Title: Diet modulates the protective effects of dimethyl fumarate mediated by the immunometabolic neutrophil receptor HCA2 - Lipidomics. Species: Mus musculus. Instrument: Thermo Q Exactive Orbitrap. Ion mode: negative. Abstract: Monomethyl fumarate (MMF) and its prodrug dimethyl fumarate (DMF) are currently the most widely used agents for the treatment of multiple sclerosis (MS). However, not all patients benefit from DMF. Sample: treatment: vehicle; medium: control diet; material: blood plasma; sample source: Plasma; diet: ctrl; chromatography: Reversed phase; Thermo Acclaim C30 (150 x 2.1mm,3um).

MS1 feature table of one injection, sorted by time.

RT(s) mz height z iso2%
71 1573.8700 2.5e6 - -
71 1617.8961 2.5e6 1 -
71 1661.9236 2.3e6 1 -
71 1705.9490 1.9e6 1 -
71 1749.9742 1.6e6 1 -
71 1793.9995 1.3e6 - -
79 269.0872 1.8e6 - -
79 321.0429 1.1e6 1 -
81 414.9874 1.3e6 - -
84 313.0650 9.1e6 1 -
84 335.0469 6.1e6 - -
84 357.0287 3.8e6 - -
84 351.0117 3.2e6 - -
84 351.0210 2.1e6 - -
84 329.0390 1.6e6 - -
86 291.0832 1.9e7 1 2
86 329.0301 8.5e6 1 -
86 605.1557 8.0e5 - -
86 665.0890 7.9e5 - -
86 514.2839 7.7e5 - -
90 273.0725 8.4e5 - -
95 343.9946 1.5e7 1 3
95 329.2331 6.0e6 1 2
95 407.2801 3.3e6 1 -
95 300.0047 1.1e6 1 -
97 329.0466 2.7e6 1 -
97 497.1670 1.0e6 1 -
97 341.9992 9.7e5 1 -
97 267.1599 9.2e5 1 -
104 315.0412 1.5e6 1 -
118 265.1477 4.6e6 1 5
121 297.1527 1.3e6 1 5
131 586.3153 2.2e6 1 6
131 526.2938 1.3e6 1 -
133 309.1739 1.2e6 1 -
134 562.3149 2.9e6 1 5
137 311.1684 4.0e6 1 2
137 502.2936 1.1e6 1 -
140 619.2886 6.1e6 1 8
140 512.2989 2.0e6 1 5
140 391.2850 1.6e6 1 -
141 353.1998 2.3e6 - -
144 680.3179 1.4e6 1 -
144 595.2887 9.8e5 1 -
147 612.3301 5.6e7 1 7
147 552.3090 3.6e7 1 5
147 538.3144 1.1e7 1 7
147 478.2933 3.2e6 1 -
147 1179.6626 2.3e6 1 -
147 327.2325 1.8e6 1 -
147 1105.6467 1.5e6 1 -
147 397.2258 9.1e5 - -
150 1155.6625 3.6e6 1 35
150 556.3253 1.2e6 - -
152 1131.6616 1.0e7 1 22
152 524.2774 8.3e6 1 -
152 582.2829 4.0e6 1 -
152 1676.0002 1.5e6 - -
152 293.1787 1.4e6 - -
152 1199.6477 1.2e6 - -
152 1081.6475 1.0e6 - -
152 1175.6486 1.0e6 1 -
155 588.3300 1.0e8 1 7
155 528.3087 6.0e7 1 6
155 1107.6619 2.4e7 1 20
155 303.2323 4.5e6 1 -
155 325.1836 3.2e6 - -
155 1650.9949 2.6e6 - -
155 602.3460 8.1e5 - -
158 564.3299 2.4e8 1 6
158 504.3090 1.2e8 1 4
158 1083.6619 3.3e7 1 21
158 279.2323 9.4e6 1 -
158 500.2775 8.0e6 1 -
158 1626.9906 4.9e6 1 36
158 608.3562 1.4e6 1 -
158 2146.3111 1.3e6 1 102
158 1019.6107 1.3e6 1 -
158 1695.9842 9.9e5 - -
158 1045.6467 7.5e5 - -
161 1602.9917 6.2e6 1 47
161 558.2829 5.3e6 1 -
161 614.3457 2.8e6 1 -
161 526.3140 2.6e6 - -
161 554.3244 2.2e6 - -
161 578.3452 1.9e6 1 -
161 2123.3238 1.6e6 - -
161 1671.9828 1.6e6 - -
161 564.2844 1.5e6 - -
161 564.2931 1.1e6 - -
161 2191.3097 1.1e6 - -
161 554.3012 1.0e6 - -
161 466.2929 7.6e5 - -
163 476.2774 8.6e6 1 -
163 1151.6487 3.0e6 1 -
163 632.3174 2.1e6 1 -
163 995.6097 1.8e6 - -
165 534.2830 4.1e6 1 -
172 1059.6619 1.6e6 1 -
172 552.3296 1.1e6 - -
174 590.3456 1.5e7 1 6
174 530.3243 1.1e7 1 5
174 1086.6806 1.7e6 - -
174 305.2479 8.0e5 - -
177 339.1991 2.5e6 - -
177 1171.6370 8.7e5 1 -
186 540.3298 4.1e8 1 5
186 480.3087 1.4e8 1 4
186 1035.6623 8.3e7 1 17
186 1530.9925 2.0e7 1 37
186 2026.3197 6.4e6 1 81
186 255.2326 5.3e6 1 -
186 1103.6488 3.0e6 1 24
186 1598.9790 2.8e6 1 31
186 584.3556 2.2e6 1 -
186 2094.3080 1.5e6 1 -
189 554.3450 4.1e6 1 -
189 608.3172 2.3e6 1 -
189 530.3012 1.4e6 - -
191 1557.0087 3.7e6 1 -
191 1068.7216 3.2e6 1 -
191 947.6098 2.0e6 1 -
191 616.3607 1.1e6 - -
194 1061.6777 1.2e7 1 25
194 513.3679 1.1e7 1 -
194 452.2774 1.0e7 1 -
194 510.2825 7.5e6 1 -
194 572.3830 1.5e6 - -
194 974.6285 9.5e5 - -
194 288.2919 9.2e5 - -
197 566.3453 1.1e8 1 6
197 506.3241 5.5e7 1 6
197 573.3892 2.0e7 1 5
197 1087.6930 8.4e6 1 22
197 281.2479 4.0e6 1 -
197 1583.0216 1.8e6 - -
197 1095.7416 1.7e6 - -
197 1155.6794 1.6e6 1 -
197 1129.6647 1.5e6 1 -
200 485.3370 5.9e6 1 -
200 634.3332 2.2e6 1 -
200 473.2817 1.1e6 - -
200 1006.6853 1.1e6 - -
200 1223.6665 8.9e5 1 -
200 999.6409 8.3e5 - -
203 478.2930 6.0e6 1 -
203 536.2986 2.5e6 1 -
208 592.3616 3.1e6 1 6
208 532.3402 2.3e6 1 -
211 655.4214 2.5e6 1 11
214 466.3297 2.6e6 1 4
214 526.3511 2.2e6 1 4
217 554.3460 5.9e6 1 4
217 494.3250 2.6e6 1 4
220 660.1679 2.1e6 1 9
220 570.1721 1.4e6 1 8
223 492.3458 1.2e6 1 -
223 552.3672 9.8e5 1 -
226 599.3204 3.6e6 1 6
234 704.3368 1.4e6 1 -
236 1295.6860 1.1e6 1 -
238 636.3491 3.7e6 1 8
238 1227.6987 2.3e6 1 24
238 2662.8003 2.3e6 - -
241 568.3614 2.3e8 1 6
241 508.3400 1.2e8 1 4
241 1091.7248 4.0e7 1 19
241 1615.0855 1.1e7 1 43
241 283.2637 9.6e6 1 2
241 1159.7120 5.6e6 1 25
241 1683.0744 3.6e6 1 47
241 2138.4428 3.3e6 1 81
241 582.3770 2.2e6 1 -
241 303.2323 1.9e6 1 -
241 2206.4304 1.9e6 1 109
241 2730.7817 1.6e6 1 -
241 1751.0610 1.4e6 1 52
241 612.3885 1.1e6 1 -
241 558.3322 9.5e5 1 33
241 2274.4120 9.3e5 1 103
241 2798.7677 8.3e5 1 -
243 480.3090 1.5e7 1 5
243 538.3143 1.1e7 1 -
243 594.3768 4.3e6 1 6
243 534.3558 3.2e6 1 -
243 1003.6728 2.4e6 1 24
243 1117.7400 1.1e6 1 -
243 1527.0331 8.9e5 1 -
247 548.2965 8.3e5 1 -
258 583.2580 9.1e5 1 8
264 582.3795 2.3e6 1 6
264 522.3579 1.7e6 1 5
273 501.3158 1.4e6 1 7
280 477.3056 7.8e5 1 4
281 655.4236 1.6e6 1 12
290 596.3954 1.3e6 1 6
290 536.3738 1.0e6 1 6
302 465.3044 5.7e7 1 4
302 533.2920 3.8e6 1 4
302 953.5992 2.0e6 1 24
